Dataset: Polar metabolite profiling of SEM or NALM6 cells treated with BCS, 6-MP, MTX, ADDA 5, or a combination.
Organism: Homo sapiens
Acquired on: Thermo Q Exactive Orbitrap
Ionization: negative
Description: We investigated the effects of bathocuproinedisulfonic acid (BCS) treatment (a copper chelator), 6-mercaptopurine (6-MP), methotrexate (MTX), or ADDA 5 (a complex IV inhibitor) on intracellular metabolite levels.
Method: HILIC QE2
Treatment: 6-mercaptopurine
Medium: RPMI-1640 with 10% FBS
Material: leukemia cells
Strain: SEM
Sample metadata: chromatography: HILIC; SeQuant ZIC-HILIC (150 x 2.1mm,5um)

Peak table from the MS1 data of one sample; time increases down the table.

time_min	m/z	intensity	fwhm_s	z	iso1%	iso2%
8.83	294.083	3.7e5	12	-	-	-
8.83	310.067	3.7e5	15	-	-	-
8.83	484.019	3.2e5	14	-	-	-
8.83	562.954	2.8e5	16	-	-	-
8.83	162.042	2.6e5	26	-	-	-
8.83	173.046	2.2e5	15	-	-	-
8.83	317.050	2.2e5	12	-	-	-
8.83	226.018	1.8e5	8	-	-	-
8.83	140.037	1.8e5	28	-	-	-
8.83	368.089	1.7e5	11	-	-	-
8.83	363.094	1.5e5	24	-	-	-
8.85	353.071	6.9e5	9	-	-	-
8.85	256.096	4.6e5	10	-	-	-
8.85	352.057	2.6e5	17	-	-	-
8.85	355.034	2.3e5	9	-	-	-
8.86	311.062	1.7e6	10	1	17	-
8.86	171.007	1.1e6	12	-	-	-
8.86	233.067	7.6e5	15	-	-	-
8.86	155.036	6.9e5	16	-	-	-
8.86	187.023	4.2e5	13	-	-	-
8.86	422.144	3.7e5	7	1	17	-
8.86	357.068	3.4e5	11	-	-	-
8.86	118.016	2.5e5	31	-	-	-
8.86	143.109	2.3e5	26	-	-	-
8.86	578.949	1.8e5	18	1	18	-
8.86	115.078	1.8e5	25	-	-	-
8.86	393.001	1.7e5	7	-	-	-
8.86	269.014	1.4e5	16	-	-	-
8.86	127.041	1.3e5	10	-	-	-
8.88	284.041	3.6e5	13	-	-	-
8.88	451.090	1.6e5	15	-	-	-
8.88	125.026	1.3e6	19	-	-	-
8.88	143.036	5.5e5	18	-	-	-
8.88	197.023	3.5e5	13	-	-	-
8.88	318.096	3.4e5	13	-	-	-
8.88	251.077	2.8e5	18	-	-	-
8.88	469.101	2.7e5	15	-	-	-
8.88	162.014	2.4e5	16	-	-	-
8.88	295.067	2.4e5	17	-	-	-
8.88	331.088	1.8e5	9	-	-	-
8.88	242.177	1.6e5	19	-	-	-
8.88	419.095	1.2e5	4	-	-	-
8.90	373.045	3.2e5	8	-	-	-
8.91	163.075	6.3e5	24	-	-	-
8.91	280.029	5.2e5	15	1	14	-
8.91	287.041	4.4e5	20	1	9	-
8.91	229.036	2.7e5	18	-	-	-
8.91	284.268	1.8e5	14	-	-	-
8.91	136.042	1.7e5	25	-	-	-
8.91	248.050	1.4e5	16	-	-	-
8.91	115.041	1.3e5	15	-	-	-
8.91	185.010	1.3e5	9	-	-	-
8.93	335.081	2.7e5	16	1	22	-
8.93	159.031	2.6e5	18	-	-	-
8.93	407.084	2.2e5	18	1	30	-
8.93	377.084	2.2e5	18	-	-	-
8.93	303.084	1.7e5	15	-	-	-
8.93	376.058	1.7e5	8	-	-	-
8.93	152.008	1.6e5	13	-	-	-
8.93	124.018	1.6e5	19	-	-	-
8.93	165.056	1.5e5	6	-	-	-
8.93	171.140	1.4e5	13	-	-	-
8.96	291.072	1.5e6	25	-	-	-
8.96	439.090	1.5e6	10	1	18	-
8.96	377.054	4.5e5	11	1	14	-
8.96	172.026	2.7e5	25	-	-	-
8.96	367.069	2.5e5	10	-	-	-
8.96	246.062	2.0e5	21	-	-	-
8.96	86.025	1.5e5	26	-	-	-
8.96	129.093	1.4e5	7	-	-	-
8.96	171.042	1.3e5	12	-	-	-
8.98	334.078	1.8e6	18	-	-	-
8.98	247.046	1.2e6	15	-	-	-
8.98	438.094	3.6e5	10	-	-	-
8.98	151.005	2.0e6	15	-	-	-
8.98	383.064	1.2e6	18	1	16	-
8.98	152.990	8.1e5	10	-	-	-
8.98	138.987	7.5e5	7	-	-	-
8.98	199.983	4.7e5	31	-	-	-
8.98	154.063	4.3e5	21	-	-	-
8.98	364.991	4.2e5	4	-	-	-
8.98	382.080	3.7e5	15	-	-	-
8.98	123.010	3.6e5	18	-	-	-
8.98	255.992	3.6e5	9	-	-	-
8.98	382.068	3.4e5	16	-	-	-
8.98	92.047	3.2e5	12	-	-	-
8.98	110.026	3.0e5	28	-	-	-
8.98	135.058	2.6e5	28	-	-	-
8.98	186.042	2.6e5	22	-	-	-
8.98	401.057	2.6e5	14	-	-	-
8.98	252.034	2.6e5	16	-	-	-
8.98	193.036	2.5e5	18	-	-	-
8.98	381.084	2.3e5	11	-	-	-
8.98	181.993	2.3e5	21	-	-	-
8.98	166.055	2.3e5	24	-	-	-
8.98	110.992	1.7e5	22	-	-	-
8.98	293.069	1.7e5	16	-	-	-
8.98	137.008	1.6e5	12	-	-	-
8.98	122.026	1.6e5	25	-	-	-
8.98	350.042	1.6e5	4	-	-	-
